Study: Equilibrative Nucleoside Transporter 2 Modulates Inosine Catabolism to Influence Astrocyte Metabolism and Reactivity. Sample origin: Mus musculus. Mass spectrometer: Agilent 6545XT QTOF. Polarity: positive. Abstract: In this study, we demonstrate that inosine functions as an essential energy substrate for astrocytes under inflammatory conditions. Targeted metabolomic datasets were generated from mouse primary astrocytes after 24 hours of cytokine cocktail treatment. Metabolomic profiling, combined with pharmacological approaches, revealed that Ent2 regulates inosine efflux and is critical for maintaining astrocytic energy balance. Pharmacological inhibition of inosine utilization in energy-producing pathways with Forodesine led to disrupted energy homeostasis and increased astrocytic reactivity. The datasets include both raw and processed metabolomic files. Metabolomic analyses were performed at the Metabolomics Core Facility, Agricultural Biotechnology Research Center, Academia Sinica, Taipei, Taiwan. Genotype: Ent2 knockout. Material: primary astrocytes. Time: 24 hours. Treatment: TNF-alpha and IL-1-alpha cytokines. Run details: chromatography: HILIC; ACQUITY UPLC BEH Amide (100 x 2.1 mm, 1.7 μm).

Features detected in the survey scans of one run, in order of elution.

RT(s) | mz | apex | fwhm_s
5 | 169.086 | 4.1e2 | 10
8 | 85.065 | 2.6e2 | 3
11 | 83.999 | 2.5e2 | 3
11 | 95.060 | 3.3e2 | 5
12 | 79.054 | 4.4e2 | 2
12 | 78.956 | 2.6e2 | 9
15 | 112.095 | 4.7e2 | 30
15 | 153.138 | 4.0e2 | 42
16 | 107.086 | 3.0e2 | 4
17 | 169.133 | 3.3e2 | 4
17 | 425.362 | 3.6e2 | 4
18 | 153.091 | 3.1e2 | 3
19 | 99.044 | 3.5e2 | 7
19 | 217.104 | 2.7e2 | 4
20 | 169.086 | 2.9e2 | 18
20 | 70.066 | 2.7e2 | 4
20 | 109.064 | 3.3e2 | 5
21 | 274.910 | 3.6e2 | 25
21 | 483.414 | 2.5e2 | 8
21 | 112.076 | 4.2e2 | 7
22 | 393.286 | 3.6e2 | 26
23 | 115.076 | 2.7e2 | 4
24 | 107.086 | 2.9e2 | 4
25 | 79.054 | 3.2e2 | 7
25 | 146.926 | 3.1e2 | 9
25 | 82.065 | 3.0e2 | 7
25 | 169.133 | 2.6e2 | 5
26 | 124.076 | 5.2e2 | 10
26 | 126.022 | 3.8e2 | 3
26 | 183.103 | 2.9e2 | 3
27 | 121.040 | 2.9e2 | 4
31 | 251.981 | 2.3e2 | 6
31 | 126.022 | 3.6e2 | 13
32 | 306.856 | 3.6e2 | 7
32 | 140.002 | 3.5e2 | 30
33 | 109.101 | 3.7e2 | 12
33 | 180.978 | 3.3e2 | 6
33 | 449.357 | 3.0e2 | 6
34 | 78.956 | 3.7e2 | 8
34 | 112.076 | 3.9e2 | 15
34 | 81.913 | 3.6e2 | 8
35 | 447.343 | 3.0e2 | 7
35 | 101.060 | 3.4e2 | 21
35 | 115.076 | 3.2e2 | 5
36 | 139.051 | 3.2e2 | 7
36 | 99.044 | 3.2e2 | 7
37 | 118.122 | 3.2e2 | 19
37 | 180.102 | 2.6e2 | 4
38 | 123.055 | 3.5e2 | 13
38 | 82.065 | 3.8e2 | 12
40 | 217.104 | 3.1e2 | 10
40 | 96.080 | 2.7e2 | 5
42 | 70.066 | 3.6e2 | 6
42 | 183.102 | 2.8e2 | 6
43 | 121.101 | 4.0e2 | 19
44 | 158.997 | 3.8e2 | 15
44 | 169.088 | 2.7e2 | 4
45 | 169.133 | 3.9e2 | 7
46 | 139.051 | 4.1e2 | 6
46 | 247.003 | 3.4e2 | 20
46 | 124.076 | 6.2e2 | 18
46 | 85.065 | 3.0e2 | 3
47 | 274.910 | 3.3e2 | 15
47 | 180.979 | 3.1e2 | 4
48 | 659.286 | 1.5e3 | 2
48 | 752.403 | 7.8e2 | 2
48 | 99.044 | 4.3e2 | 5
48 | 126.022 | 4.1e2 | 3
48 | 115.076 | 3.3e2 | 6
48 | 727.383 | 1.2e3 | 2
48 | 628.193 | 8.8e2 | 2
48 | 97.065 | 6.6e2 | 7
48 | 195.138 | 4.5e2 | 23
49 | 531.273 | 1.5e3 | 3
49 | 502.315 | 1.4e3 | 2
49 | 313.273 | 1.2e3 | 2
49 | 167.055 | 1.2e3 | 2
49 | 548.300 | 1.1e3 | 3
49 | 207.032 | 9.6e2 | 2
49 | 281.050 | 9.0e2 | 2
49 | 669.330 | 6.6e2 | 2
49 | 355.070 | 4.6e2 | 2
49 | 109.101 | 4.2e2 | 2
49 | 485.290 | 1.1e3 | 2
49 | 445.119 | 1.0e3 | 3
49 | 149.045 | 8.2e2 | 2
49 | 389.111 | 7.4e2 | 2
49 | 480.156 | 6.9e2 | 2
49 | 82.914 | 2.9e2 | 7
50 | 135.081 | 1.4e3 | 3
50 | 281.138 | 1.3e3 | 3
50 | 91.054 | 8.1e2 | 3
50 | 392.254 | 7.1e2 | 2
50 | 107.086 | 5.4e2 | 2
50 | 485.964 | 1.2e3 | 16
50 | 604.944 | 9.9e2 | 8
50 | 838.908 | 7.1e2 | 11
50 | 602.947 | 6.0e2 | 9
50 | 142.122 | 4.4e2 | 4
50 | 316.321 | 3.3e2 | 2
51 | 251.999 | 1.2e3 | 17
51 | 719.929 | 1.1e3 | 9
51 | 957.889 | 9.1e2 | 11
51 | 489.959 | 7.9e2 | 12
51 | 840.905 | 7.9e2 | 12
51 | 955.890 | 7.4e2 | 10
51 | 1076.868 | 5.7e2 | 7
51 | 1072.873 | 5.4e2 | 11
51 | 606.941 | 5.1e2 | 9
51 | 387.192 | 9.7e2 | 3
51 | 725.921 | 7.9e2 | 10
51 | 253.996 | 7.5e2 | 7
51 | 842.902 | 4.3e2 | 7
52 | 228.195 | 6.4e2 | 8
52 | 1191.852 | 3.3e2 | 5
52 | 1193.849 | 2.9e2 | 5
52 | 1074.870 | 7.5e2 | 9
53 | 1078.864 | 3.0e2 | 7
54 | 959.885 | 6.6e2 | 8
54 | 138.128 | 4.9e2 | 4
54 | 190.126 | 2.9e2 | 3
55 | 103.075 | 9.5e2 | 2
55 | 246.242 | 6.7e2 | 3
55 | 702.436 | 1.6e3 | 2
55 | 273.167 | 1.5e3 | 2
55 | 401.262 | 1.4e3 | 2
55 | 511.326 | 1.2e3 | 2
55 | 503.653 | 1.1e3 | 2
55 | 59.049 | 1.1e3 | 6
55 | 384.259 | 1.0e3 | 2
55 | 245.136 | 9.7e2 | 2
55 | 562.349 | 9.5e2 | 2
55 | 428.284 | 9.1e2 | 2
55 | 518.663 | 8.6e2 | 2
55 | 533.004 | 8.3e2 | 2
55 | 370.735 | 8.3e2 | 2
55 | 474.302 | 7.8e2 | 3
55 | 628.381 | 7.4e2 | 2
55 | 746.963 | 7.4e2 | 2
55 | 584.356 | 7.2e2 | 2
55 | 379.248 | 7.2e2 | 2
55 | 547.679 | 7.0e2 | 2
55 | 323.171 | 7.0e2 | 2
55 | 393.209 | 6.9e2 | 2
55 | 594.848 | 6.9e2 | 2
55 | 606.370 | 6.9e2 | 2
55 | 284.207 | 5.8e2 | 2
55 | 572.836 | 5.0e2 | 2
55 | 371.230 | 4.7e2 | 2
55 | 414.762 | 4.6e2 | 2
56 | 124.025 | 1.4e3 | 4
56 | 488.977 | 1.2e3 | 2
56 | 82.998 | 1.2e3 | 4
56 | 372.977 | 8.0e2 | 12
56 | 172.133 | 7.3e2 | 14
56 | 459.626 | 6.9e2 | 2
56 | 349.182 | 6.3e2 | 4
56 | 226.180 | 5.3e2 | 3
56 | 158.996 | 3.2e2 | 2
56 | 101.008 | 6.2e2 | 4
56 | 143.018 | 5.1e2 | 4
56 | 179.937 | 2.7e2 | 2
57 | 305.157 | 1.1e3 | 7
57 | 473.264 | 7.0e2 | 10
57 | 163.959 | 4.7e2 | 7
57 | 434.312 | 4.0e2 | 5
58 | 146.165 | 6.7e2 | 6
58 | 109.076 | 3.3e2 | 9
58 | 141.110 | 8.0e2 | 7
58 | 104.107 | 7.4e2 | 18
59 | 253.999 | 5.2e2 | 9
59 | 492.917 | 3.4e2 | 8
59 | 724.884 | 3.1e2 | 8
59 | 215.223 | 1.1e3 | 9
59 | 194.117 | 1.0e3 | 11
59 | 158.165 | 3.3e2 | 8
60 | 203.222 | 7.6e2 | 7
60 | 165.054 | 2.4e2 | 5
60 | 124.076 | 5.2e2 | 13
61 | 103.086 | 3.3e2 | 3
61 | 129.139 | 6.5e2 | 8
61 | 222.113 | 3.7e2 | 14
62 | 175.152 | 3.8e2 | 12
62 | 112.076 | 3.4e2 | 7
62 | 91.054 | 3.0e2 | 3
64 | 77.038 | 3.4e2 | 9
64 | 281.159 | 3.2e2 | 6
66 | 139.088 | 7.4e2 | 5
66 | 96.069 | 4.1e2 | 3
66 | 168.011 | 3.7e2 | 5
66 | 344.228 | 1.4e3 | 4
66 | 327.200 | 1.1e3 | 4
66 | 300.201 | 6.3e2 | 4
67 | 202.179 | 7.6e2 | 8
67 | 254.004 | 4.8e2 | 6
67 | 227.176 | 1.5e3 | 5
67 | 187.053 | 1.3e3 | 5
67 | 82.029 | 4.3e2 | 2
67 | 272.975 | 4.0e2 | 4
67 | 347.036 | 3.9e2 | 5
67 | 402.071 | 3.9e2 | 2
68 | 130.160 | 1.6e3 | 4
68 | 108.044 | 1.2e3 | 4
68 | 226.180 | 1.1e3 | 3
68 | 366.000 | 9.6e2 | 3
68 | 138.938 | 6.9e2 | 6
68 | 143.082 | 6.9e2 | 6
68 | 286.997 | 6.1e2 | 3
68 | 726.881 | 6.0e2 | 21
68 | 177.112 | 5.0e2 | 12
68 | 119.038 | 4.7e2 | 2
68 | 348.031 | 4.5e2 | 4
68 | 140.937 | 4.3e2 | 4
68 | 82.053 | 4.1e2 | 5
68 | 100.113 | 3.8e2 | 5
68 | 283.949 | 3.4e2 | 3
68 | 724.885 | 3.3e2 | 8
68 | 140.072 | 3.2e2 | 7
68 | 728.879 | 5.0e2 | 21
68 | 90.935 | 3.1e2 | 5
69 | 227.223 | 9.3e2 | 15
69 | 158.166 | 3.5e2 | 6
69 | 386.083 | 7.6e2 | 4
69 | 251.982 | 3.5e2 | 4
70 | 492.917 | 5.1e2 | 9
71 | 105.954 | 4.3e2 | 16
71 | 223.977 | 4.3e2 | 9
72 | 427.377 | 8.0e2 | 6
72 | 391.284 | 4.1e2 | 8
72 | 149.024 | 8.0e2 | 10
72 | 113.060 | 7.6e2 | 20
72 | 425.362 | 4.5e2 | 8
72 | 83.085 | 3.2e2 | 6
72 | 227.127 | 2.9e2 | 3
73 | 167.107 | 1.1e3 | 10
73 | 115.076 | 7.5e2 | 5
73 | 375.935 | 5.7e2 | 9
73 | 239.127 | 4.6e2 | 4
73 | 139.051 | 4.5e2 | 8
73 | 490.920 | 3.8e2 | 18
73 | 59.049 | 1.0e3 | 6
73 | 109.101 | 8.9e2 | 10
73 | 134.063 | 7.4e2 | 7
73 | 373.937 | 5.9e2 | 9
73 | 181.123 | 5.8e2 | 5
73 | 747.810 | 3.8e2 | 3
73 | 175.152 | 3.7e2 | 5
73 | 141.110 | 3.4e2 | 2
74 | 95.086 | 1.1e3 | 9
74 | 101.060 | 8.2e2 | 8
74 | 107.086 | 6.3e2 | 14
74 | 55.990 | 5.8e2 | 3
74 | 55.054 | 5.7e2 | 15
74 | 155.107 | 5.2e2 | 8
74 | 111.044 | 4.6e2 | 11
74 | 211.133 | 4.3e2 | 11
74 | 391.908 | 3.8e2 | 4
74 | 372.977 | 3.6e2 | 6
74 | 135.081 | 3.6e2 | 6
74 | 758.219 | 2.6e2 | 3
74 | 250.178 | 2.6e2 | 4
74 | 279.157 | 2.5e2 | 3
74 | 212.143 | 1.2e3 | 5
74 | 176.875 | 9.1e2 | 5
74 | 195.138 | 9.1e2 | 4
74 | 139.972 | 9.0e2 | 8
74 | 317.175 | 7.1e2 | 3
74 | 157.943 | 4.8e2 | 7
74 | 389.911 | 3.4e2 | 5
74 | 185.118 | 3.2e2 | 14
74 | 198.186 | 2.8e2 | 3
75 | 387.101 | 1.7e3 | 4
75 | 88.112 | 1.3e3 | 4
75 | 118.013 | 8.4e2 | 6
75 | 111.081 | 8.1e2 | 5
75 | 159.059 | 5.6e2 | 5
75 | 164.107 | 5.1e2 | 4
75 | 155.071 | 4.7e2 | 18
75 | 101.041 | 4.4e2 | 4
75 | 204.138 | 4.1e2 | 4
75 | 220.170 | 4.0e2 | 3
75 | 190.158 | 4.0e2 | 2
75 | 135.117 | 3.6e2 | 5
75 | 245.100 | 3.6e2 | 2
75 | 202.106 | 3.1e2 | 10
75 | 372.141 | 1.5e3 | 3
75 | 139.075 | 1.2e3 | 5
75 | 83.050 | 1.2e3 | 5
75 | 176.143 | 8.6e2 | 4
75 | 226.158 | 7.4e2 | 4
75 | 135.104 | 7.2e2 | 4
75 | 124.111 | 6.7e2 | 2
75 | 161.107 | 6.4e2 | 3
75 | 208.170 | 5.8e2 | 5
75 | 374.944 | 5.3e2 | 3
75 | 226.143 | 5.0e2 | 4
75 | 144.082 | 4.8e2 | 4
75 | 172.112 | 4.5e2 | 4
75 | 227.159 | 4.4e2 | 3
75 | 224.201 | 4.1e2 | 3
75 | 178.873 | 4.1e2 | 3
75 | 147.092 | 4.0e2 | 3
75 | 203.977 | 3.7e2 | 5
75 | 316.321 | 3.5e2 | 5
75 | 209.155 | 3.4e2 | 6
75 | 244.021 | 3.3e2 | 2
75 | 248.236 | 3.0e2 | 2
75 | 130.065 | 3.0e2 | 2
75 | 396.865 | 2.7e2 | 3
76 | 79.054 | 1.5e3 | 5
76 | 124.087 | 1.3e3 | 6
76 | 288.289 | 1.3e3 | 7
76 | 101.071 | 1.2e3 | 4
76 | 237.195 | 1.2e3 | 5
76 | 235.019 | 1.1e3 | 6
76 | 128.107 | 1.0e3 | 2
76 | 182.154 | 1.0e3 | 4
76 | 178.122 | 8.0e2 | 4
76 | 214.144 | 7.6e2 | 5
76 | 169.086 | 6.7e2 | 17
76 | 180.102 | 6.7e2 | 7
76 | 84.003 | 6.6e2 | 6
76 | 153.091 | 6.2e2 | 20
76 | 198.112 | 6.0e2 | 4
76 | 248.052 | 5.8e2 | 2
76 | 198.127 | 5.7e2 | 4
76 | 172.096 | 5.5e2 | 7
76 | 166.122 | 5.1e2 | 3
76 | 213.146 | 5.0e2 | 3
76 | 390.919 | 4.6e2 | 2
76 | 210.149 | 4.2e2 | 3
76 | 251.126 | 4.0e2 | 3
76 | 684.201 | 3.8e2 | 3
76 | 255.196 | 3.7e2 | 6
76 | 222.150 | 3.6e2 | 3
76 | 166.061 | 3.4e2 | 6
76 | 178.159 | 1.3e3 | 4
76 | 102.091 | 1.1e3 | 5
76 | 109.076 | 8.0e2 | 16
76 | 140.107 | 7.7e2 | 3
76 | 114.092 | 7.6e2 | 6
76 | 93.070 | 7.1e2 | 19
76 | 99.044 | 6.6e2 | 18
76 | 96.080 | 5.8e2 | 12
76 | 168.138 | 5.7e2 | 3
76 | 90.091 | 5.3e2 | 4
76 | 238.181 | 4.8e2 | 4
76 | 141.091 | 4.7e2 | 5
76 | 212.165 | 4.4e2 | 5
76 | 205.133 | 4.0e2 | 4
76 | 291.145 | 3.4e2 | 4
77 | 247.020 | 1.3e3 | 2
77 | 87.045 | 1.3e3 | 3
77 | 110.060 | 1.1e3 | 8
77 | 95.060 | 1.1e3 | 2
77 | 130.086 | 1.0e3 | 2
77 | 94.065 | 7.0e2 | 5
77 | 100.952 | 5.1e2 | 6
77 | 110.071 | 1.6e3 | 8
77 | 392.748 | 1.6e3 | 2
77 | 159.082 | 1.6e3 | 2
77 | 168.065 | 1.5e3 | 2
77 | 289.013 | 1.4e3 | 2
77 | 577.366 | 1.4e3 | 3
77 | 461.043 | 1.4e3 | 4
77 | 343.295 | 1.2e3 | 2
77 | 98.060 | 1.2e3 | 3
77 | 197.074 | 1.1e3 | 3
77 | 226.929 | 1.1e3 | 2
77 | 249.135 | 1.1e3 | 2
77 | 336.974 | 1.1e3 | 2
77 | 93.011 | 1.0e3 | 2
77 | 169.134 | 9.5e2 | 3
77 | 96.045 | 9.1e2 | 3
77 | 112.076 | 9.0e2 | 4
77 | 503.302 | 8.7e2 | 2
77 | 255.955 | 8.6e2 | 2
77 | 148.043 | 7.2e2 | 2
77 | 443.273 | 7.0e2 | 2
77 | 237.135 | 6.5e2 | 2
77 | 621.391 | 5.1e2 | 3
77 | 98.007 | 4.6e2 | 5
77 | 166.086 | 4.2e2 | 7
77 | 171.988 | 4.0e2 | 6
77 | 282.168 | 3.9e2 | 2
78 | 60.056 | 1.6e3 | 2
78 | 114.056 | 1.3e3 | 2
78 | 171.149 | 1.1e3 | 2
78 | 393.151 | 9.6e2 | 2
78 | 496.338 | 9.4e2 | 2
78 | 121.035 | 7.7e2 | 2
78 | 163.043 | 1.2e3 | 2
78 | 272.975 | 6.7e2 | 9
78 | 145.032 | 6.6e2 | 2
78 | 113.071 | 4.7e2 | 4
79 | 474.302 | 1.6e3 | 2
79 | 547.680 | 1.3e3 | 3
79 | 812.501 | 1.1e3 | 2
79 | 562.689 | 1.0e3 | 2
79 | 459.628 | 9.8e2 | 2
